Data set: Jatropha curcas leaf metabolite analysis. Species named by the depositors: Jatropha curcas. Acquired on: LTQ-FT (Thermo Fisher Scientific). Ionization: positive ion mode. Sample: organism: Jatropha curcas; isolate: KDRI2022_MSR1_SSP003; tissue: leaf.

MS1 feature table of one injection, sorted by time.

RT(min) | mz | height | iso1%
13.14 | 415.198 | 3.4e3 | -
13.17 | 271.189 | 9.7e3 | -
13.22 | 304.634 | 5.3e3 | -
13.22 | 405.196 | 4.4e3 | -
13.22 | 405.208 | 4.3e3 | -
13.25 | 570.827 | 4.2e3 | -
13.33 | 391.284 | 3.3e3 | -
13.36 | 236.184 | 9.5e3 | -
13.36 | 266.233 | 4.4e3 | -
13.36 | 405.208 | 4.4e3 | -
13.45 | 271.188 | 1.4e4 | -
13.45 | 309.004 | 3.4e3 | -
13.48 | 350.108 | 7.1e3 | -
13.48 | 208.039 | 4.1e3 | -
13.48 | 311.001 | 3.8e3 | -
13.53 | 355.064 | 2.1e4 | 12
13.53 | 236.184 | 1.1e4 | -
13.53 | 304.641 | 7.2e3 | -
13.53 | 355.055 | 4.3e3 | -
13.56 | 491.336 | 5.2e3 | -
13.59 | 379.039 | 1.5e4 | -
13.59 | 553.931 | 3.7e3 | -
13.67 | 249.207 | 4.4e3 | -
13.75 | 470.357 | 5.7e3 | -
13.78 | 309.004 | 4.4e3 | -
13.78 | 405.459 | 3.9e3 | -
13.83 | 377.042 | 2.1e4 | -
13.83 | 271.188 | 1.4e4 | -
13.83 | 540.947 | 5.5e3 | -
13.83 | 382.029 | 4.5e3 | -
13.86 | 377.032 | 5.6e3 | -
13.89 | 304.641 | 8.7e3 | 59
13.92 | 379.039 | 1.6e4 | -
13.92 | 311.995 | 1.2e4 | 21
13.92 | 307.994 | 9.9e3 | -
13.92 | 249.206 | 8.2e3 | -
13.92 | 608.268 | 5.3e3 | -
13.92 | 812.422 | 4.9e3 | -
13.92 | 405.208 | 4.7e3 | -
13.92 | 1146.754 | 3.1e3 | 65
13.92 | 391.285 | 3.0e3 | -
13.95 | 381.036 | 6.5e3 | -
13.95 | 304.634 | 5.9e3 | -
13.95 | 470.357 | 5.8e3 | -
13.95 | 305.136 | 4.1e3 | -
13.97 | 311.001 | 4.2e3 | -
14.00 | 553.930 | 4.2e3 | -
14.03 | 551.352 | 3.3e3 | -
14.07 | 309.004 | 4.9e3 | -
14.10 | 371.145 | 3.1e3 | -
14.10 | 818.914 | 3.1e3 | -
14.13 | 381.036 | 5.5e3 | -
14.13 | 324.207 | 3.0e3 | -
14.16 | 470.357 | 4.8e3 | -
14.16 | 305.144 | 3.3e3 | -
14.16 | 391.284 | 2.9e3 | -
14.16 | 294.264 | 2.9e3 | -
14.27 | 405.458 | 4.0e3 | -
14.27 | 541.281 | 3.0e3 | -
14.27 | 249.204 | 2.9e3 | -
14.30 | 311.001 | 3.3e3 | -
14.32 | 405.208 | 4.6e3 | -
14.32 | 632.267 | 3.9e3 | -
14.41 | 311.001 | 4.0e3 | -
14.43 | 271.188 | 1.3e4 | -
14.46 | 235.183 | 6.3e3 | -
14.52 | 469.354 | 1.8e4 | 29
14.52 | 379.039 | 1.7e4 | -
14.52 | 311.995 | 1.2e4 | -
14.52 | 304.634 | 6.3e3 | -
14.52 | 309.004 | 5.5e3 | -
14.52 | 491.336 | 4.7e3 | -
14.52 | 538.128 | 4.7e3 | -
14.52 | 405.459 | 4.1e3 | -
14.55 | 307.994 | 1.1e4 | 15
14.55 | 364.159 | 6.4e3 | -
14.55 | 266.233 | 5.6e3 | -
14.55 | 208.039 | 5.4e3 | -
14.55 | 405.208 | 4.6e3 | 41
14.55 | 405.197 | 4.3e3 | 42
14.55 | 405.447 | 4.0e3 | -
14.58 | 271.188 | 1.6e4 | -
14.58 | 249.206 | 8.0e3 | -
14.58 | 1120.731 | 4.5e3 | -
14.60 | 437.103 | 6.2e3 | -
14.60 | 553.930 | 5.1e3 | -
14.60 | 609.235 | 3.1e3 | 47
14.66 | 379.039 | 1.7e4 | -
14.66 | 369.106 | 9.3e3 | -
14.66 | 381.036 | 7.8e3 | -
14.66 | 491.336 | 7.0e3 | 37
14.66 | 369.112 | 7.0e3 | -
14.66 | 364.151 | 6.8e3 | -
14.66 | 369.121 | 4.7e3 | -
14.69 | 470.357 | 4.4e3 | -
14.69 | 811.905 | 4.3e3 | -
14.75 | 324.207 | 3.0e3 | -
14.83 | 304.634 | 5.8e3 | -
14.83 | 415.449 | 3.4e3 | -
14.86 | 309.004 | 5.3e3 | -
